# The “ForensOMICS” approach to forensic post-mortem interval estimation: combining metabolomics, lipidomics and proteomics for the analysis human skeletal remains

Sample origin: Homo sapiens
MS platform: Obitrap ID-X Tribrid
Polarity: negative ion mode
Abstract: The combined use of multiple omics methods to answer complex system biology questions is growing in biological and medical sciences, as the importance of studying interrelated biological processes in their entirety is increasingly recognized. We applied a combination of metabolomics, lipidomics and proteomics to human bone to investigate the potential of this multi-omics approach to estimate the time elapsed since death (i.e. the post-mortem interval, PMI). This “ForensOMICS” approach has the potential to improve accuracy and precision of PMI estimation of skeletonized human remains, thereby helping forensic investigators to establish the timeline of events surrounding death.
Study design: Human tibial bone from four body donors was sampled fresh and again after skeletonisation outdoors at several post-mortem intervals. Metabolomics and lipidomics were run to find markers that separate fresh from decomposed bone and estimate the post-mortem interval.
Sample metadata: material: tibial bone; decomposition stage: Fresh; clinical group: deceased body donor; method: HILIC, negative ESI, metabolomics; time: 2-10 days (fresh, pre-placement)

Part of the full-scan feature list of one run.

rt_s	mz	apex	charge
573	627.558	6.5e4	1
573	662.607	5.1e4	-
573	654.577	5.0e4	-
573	674.583	4.2e4	-
574	668.573	2.5e5	-
574	670.573	9.2e4	1
574	680.608	1.7e5	1
574	695.592	1.1e5	1
574	847.687	1.0e5	1
574	1021.787	9.5e4	1
574	713.413	8.4e4	-
574	986.758	5.5e4	-
574	746.589	5.5e4	-
574	636.591	5.4e4	-
574	877.552	4.3e4	-
575	953.697	4.2e4	1
575	1063.759	5.2e4	1
576	1018.797	1.7e5	-
576	669.576	1.2e5	-
577	642.557	2.1e5	1
577	682.596	1.5e5	1
577	704.618	1.0e5	1
577	720.571	8.1e4	1
577	714.415	5.5e4	-
577	714.623	1.1e5	1
578	1027.777	8.4e4	1
578	1019.794	5.1e4	-
579	1057.632	1.7e5	-
579	917.647	1.4e5	1
579	1063.649	1.3e5	1
579	730.525	9.0e4	-
579	876.678	8.4e4	-
579	1021.745	7.1e4	1
579	985.633	6.4e4	1
579	930.613	5.4e4	1
579	709.615	4.5e4	-
579	839.659	1.0e5	1
579	1131.637	5.4e4	1
579	944.661	5.1e4	-
580	973.666	1.2e5	1
580	866.856	5.9e4	-
580	911.654	5.5e4	1
580	1058.636	1.2e5	1
580	819.669	1.0e5	1
580	1125.619	8.8e4	1
580	872.679	7.3e4	1
580	852.607	5.7e4	-
580	865.673	4.8e4	-
580	1044.696	4.4e4	-
581	1047.765	1.6e5	1
581	997.778	9.5e4	1
581	1193.605	4.6e4	-
582	511.174	5.7e4	-
582	771.636	1.4e5	1
582	759.522	8.7e4	-
582	843.646	5.4e4	-
583	841.564	5.0e4	-
583	728.639	1.0e5	1
583	681.506	4.7e4	1
583	1018.753	4.4e4	-
584	582.878	7.7e4	-
584	657.521	5.2e4	-
584	648.591	5.2e4	1
585	711.557	8.5e4	-
585	693.537	7.9e4	-
586	927.734	7.5e4	-
586	853.673	8.2e4	-
586	917.705	5.6e4	-
587	1019.772	5.8e4	-
587	945.737	5.0e4	-
587	744.625	8.7e4	1
587	899.708	5.5e4	-
587	781.567	4.2e4	-
588	991.739	1.7e5	-
588	869.661	1.6e5	-
588	576.862	1.1e5	-
588	982.787	8.9e4	-
588	854.676	5.7e4	-
588	648.369	5.1e4	-
588	1061.824	4.3e4	1
588	928.732	4.2e4	-
588	1007.799	6.6e4	-
589	846.655	1.3e5	1
589	724.644	1.1e5	1
589	654.602	6.8e4	1
589	1078.778	4.9e4	-
590	874.706	1.7e5	1
590	924.672	1.3e5	1
590	992.742	1.2e5	-
590	690.602	8.8e4	1
590	871.662	7.9e4	-
591	750.576	7.3e4	-
591	728.537	6.0e4	1
591	624.592	5.8e4	1
591	705.595	4.6e4	-
591	822.574	1.8e5	1
591	698.627	1.5e5	1
591	697.800	1.1e5	-
591	786.626	1.1e5	1
591	828.592	1.0e5	1
591	687.492	1.0e5	-
591	758.594	9.0e4	1
591	870.665	8.3e4	-
591	688.485	5.1e4	-
591	744.583	4.6e4	-
591	698.814	4.3e4	-
592	731.628	2.1e5	1
592	646.610	1.9e5	1
592	940.793	5.2e4	1
592	693.563	5.1e4	-
592	726.538	4.9e4	1
592	896.680	2.1e5	-
592	981.737	8.7e4	1
592	804.601	4.4e4	-
593	640.578	6.5e4	1
594	728.639	2.1e5	1
594	802.581	8.2e4	-
594	832.665	4.5e4	-
594	724.559	4.3e4	-
594	983.767	2.4e5	-
594	796.558	1.0e5	1
594	661.759	4.6e4	-
595	620.594	1.5e5	1
595	705.612	1.3e5	1
595	883.720	6.4e4	1
595	914.779	5.2e4	1
595	732.579	4.8e4	-
595	992.784	4.7e4	-
595	700.522	4.3e4	-
596	873.704	2.5e5	-
597	984.770	1.7e5	-
597	1077.776	7.5e4	-
597	901.709	6.6e4	1
597	720.611	4.8e4	1
598	1013.798	6.6e4	-
598	760.524	4.6e4	-
600	693.539	6.7e4	-
600	719.566	8.6e4	-
601	985.767	1.6e5	1
601	1061.780	8.0e4	1
601	893.706	7.1e4	1
602	696.604	8.2e4	-
603	1087.798	6.2e4	1
603	768.669	8.6e4	1
604	684.604	8.3e4	-
604	1023.807	5.0e4	-
605	916.729	4.8e4	-
605	997.790	4.2e4	-
605	738.659	2.0e5	1
606	658.589	9.3e4	1
606	685.608	5.6e4	-
607	702.615	6.1e4	1
609	981.790	1.3e5	1
610	941.738	5.5e4	1
610	742.654	1.0e5	1
611	794.595	9.5e4	-
611	368.888	8.5e4	-
611	1007.808	8.4e4	1
611	915.726	7.3e4	-
611	700.600	6.8e4	1
611	634.609	6.4e4	1
611	436.875	6.1e4	-
611	719.629	5.8e4	1
611	810.576	4.7e4	1
612	748.604	2.2e5	1
612	887.719	2.1e5	1
612	945.736	1.2e5	1
612	644.849	5.5e4	-
612	570.844	4.6e4	-
612	881.704	2.4e5	-
612	871.677	9.3e4	1
612	803.599	8.9e4	1
612	883.708	5.9e4	-
612	927.742	4.7e4	1
613	796.595	1.1e5	-
613	430.858	4.3e4	-
613	504.862	4.2e4	-
614	899.693	2.4e5	-
614	1063.833	4.5e4	-
615	993.751	5.1e4	1
616	900.695	1.1e5	-
616	424.909	7.3e4	-
616	912.755	5.0e4	-
617	882.708	1.6e5	-
617	782.685	1.6e5	1
617	676.622	5.8e4	-
617	957.647	4.8e4	-
618	939.774	1.1e5	-
618	911.749	7.2e4	-
622	752.675	9.5e4	1
622	926.711	2.2e5	-
623	755.460	1.9e5	1
623	1037.819	1.7e5	1
623	979.673	1.1e5	-
623	704.654	8.6e4	1
623	710.620	6.1e4	-
623	1044.699	6.1e4	1
623	1047.839	5.0e4	-
623	1077.838	4.5e4	1
623	726.659	2.3e5	1
623	954.649	2.2e5	1
623	833.652	1.9e5	1
623	791.605	1.7e5	1
623	912.603	1.5e5	1
623	937.626	1.5e5	1
623	865.587	1.4e5	1
623	1059.826	1.3e5	1
623	1102.875	1.1e5	1
623	416.282	8.8e4	1
623	823.540	7.4e4	1
623	359.261	7.0e4	1
623	777.589	6.1e4	-
623	446.261	5.4e4	-
623	896.582	4.8e4	-
623	1041.829	4.6e4	1
624	798.508	6.1e4	-
624	600.374	5.7e4	1
625	976.745	1.5e5	-
625	980.675	9.2e4	1
625	1015.814	6.9e4	1
625	735.543	4.5e4	1
625	1120.885	4.2e4	-
625	1101.872	1.3e5	-
625	692.618	9.9e4	1
625	452.311	5.1e4	-
626	681.649	5.2e4	-
626	891.726	4.2e4	1
627	778.593	4.3e4	-
627	648.626	2.6e5	1
627	733.644	1.8e5	1
627	760.612	8.8e4	1
627	830.607	7.6e4	1
627	942.809	6.7e4	1
627	752.592	6.2e4	-
627	724.644	6.1e4	-
627	759.613	5.9e4	-
627	728.554	5.0e4	1
627	747.597	5.0e4	-
628	824.591	1.8e5	1
628	699.836	9.7e4	-
628	788.641	8.4e4	1
628	694.418	5.8e4	-
628	700.850	4.9e4	-
628	973.662	4.8e4	-
628	793.608	4.8e4	-
628	690.481	4.6e4	-
629	995.808	9.1e4	1
630	1021.824	2.4e5	1
630	356.922	5.5e4	-
631	677.549	1.4e5	1
632	692.654	4.5e4	1
632	947.752	1.6e5	1
632	917.742	1.6e5	1
633	943.757	1.4e5	1
636	766.690	1.3e5	1
636	698.620	1.3e5	1
639	686.620	7.4e4	1
639	740.675	2.5e5	1
640	770.685	1.0e5	1
641	899.707	1.0e5	1
641	666.638	5.4e4	1
641	738.659	1.1e5	1
641	692.654	4.8e4	1
644	987.784	2.1e5	1
644	965.791	6.3e4	-
644	980.766	4.8e4	-
645	797.506	9.1e4	-
645	895.579	7.2e4	-
645	847.667	5.9e4	-
646	978.758	1.3e5	-
651	780.706	4.7e4	1
652	946.776	4.2e4	-
653	710.664	7.6e4	1
654	754.690	1.2e5	1
654	911.734	9.5e4	1
654	919.756	5.3e4	-
654	945.772	6.0e4	-
654	949.767	5.8e4	-
655	784.701	1.5e5	1
655	774.672	4.4e4	1
655	680.654	2.0e5	1
658	570.844	7.0e4	-
658	712.635	1.3e5	1
661	990.799	5.5e4	-
663	756.545	5.6e4	1
664	694.669	4.4e4	1
665	794.721	1.2e5	1
665	784.693	5.3e4	-
666	820.737	8.1e4	1
666	989.793	9.6e4	-
666	502.857	5.4e4	-
667	831.561	1.4e5	-
667	754.547	1.3e5	-
667	755.544	1.2e5	-
667	927.738	5.0e4	1
668	953.754	1.7e5	1
668	724.680	1.4e5	1
668	938.769	7.5e4	1
668	1044.699	4.4e4	-
668	714.651	4.4e4	1
668	768.706	2.5e5	1
668	758.677	8.8e4	1
669	832.563	8.6e4	-
669	753.545	2.1e5	-
669	798.717	7.1e4	1
669	980.771	6.2e4	-
669	846.752	5.5e4	-
669	759.613	4.6e4	-
670	766.690	5.7e4	1
673	736.680	4.6e4	1
674	712.836	8.1e4	-
674	870.631	6.3e4	1
675	508.348	7.5e4	-
676	648.368	5.9e4	-
676	945.645	5.7e4	-
676	726.384	4.6e4	-
677	823.616	7.7e4	-
677	826.586	5.0e4	-
677	439.282	6.7e4	-
677	977.758	4.4e4	-
678	867.631	1.8e5	1
678	822.611	1.1e5	-
678	909.677	9.2e4	1
678	844.631	7.3e4	1
678	820.737	6.8e4	1
678	919.598	5.4e4	-
678	894.650	4.7e4	1
678	560.884	4.7e4	-
678	824.617	4.2e4	-
678	1119.883	4.1e4	-
679	846.752	9.3e4	1
679	855.558	4.3e4	1
680	481.329	1.7e5	1
680	825.584	8.7e4	-
680	708.824	4.6e4	-
680	827.584	5.3e4	-
681	780.823	4.9e4	-
681	1045.701	4.5e4	-
682	411.268	4.3e4	-
683	782.721	1.2e5	1
683	738.696	6.6e4	1
683	430.926	4.3e4	-
683	812.732	6.7e4	1
687	750.695	6.8e4	1
691	384.933	1.8e5	-
692	822.752	1.3e5	1
692	442.892	8.2e4	-
694	848.768	1.8e5	1
696	412.121	6.1e4	1
697	786.708	7.2e4	1
698	796.737	2.0e5	1
698	752.711	1.3e5	1
698	520.908	9.8e4	-
698	498.846	8.0e4	-
699	638.831	7.6e4	-
699	718.853	6.1e4	-
699	708.824	5.5e4	-
699	426.846	4.3e4	-
700	582.878	1.7e5	-
700	755.544	4.8e4	-
700	576.861	2.1e5	-
701	438.872	4.5e4	-
702	436.875	1.3e5	-
702	640.837	7.8e4	-
702	370.242	4.8e4	-
702	764.711	4.4e4	-
702	702.807	5.6e4	-
702	588.895	5.5e4	-
703	510.879	6.8e4	-
703	411.268	4.4e4	-
705	780.823	4.6e4	-
705	650.866	9.8e4	-
705	492.897	5.3e4	-
706	368.245	1.2e5	-
706	753.545	1.0e5	1
706	506.860	4.4e4	-
706	568.833	4.4e4	-
706	867.631	2.3e5	1
706	559.344	1.5e5	1
706	909.677	1.3e5	1
706	394.261	9.7e4	-
706	977.758	7.7e4	-
706	483.326	7.4e4	-
706	634.820	7.0e4	-
706	844.631	6.5e4	-
706	875.611	6.2e4	1
706	997.684	5.2e4	1
706	578.866	5.0e4	-
706	684.337	4.6e4	-
706	832.564	4.6e4	-
706	979.759	4.4e4	1
707	825.584	1.1e5	1
707	822.611	9.5e4	1
707	439.282	7.3e4	-
707	894.649	6.8e4	1
707	648.368	6.5e4	1
707	848.767	5.0e4	1
708	369.239	1.9e5	-
708	481.329	1.9e5	1
708	566.833	8.3e4	-
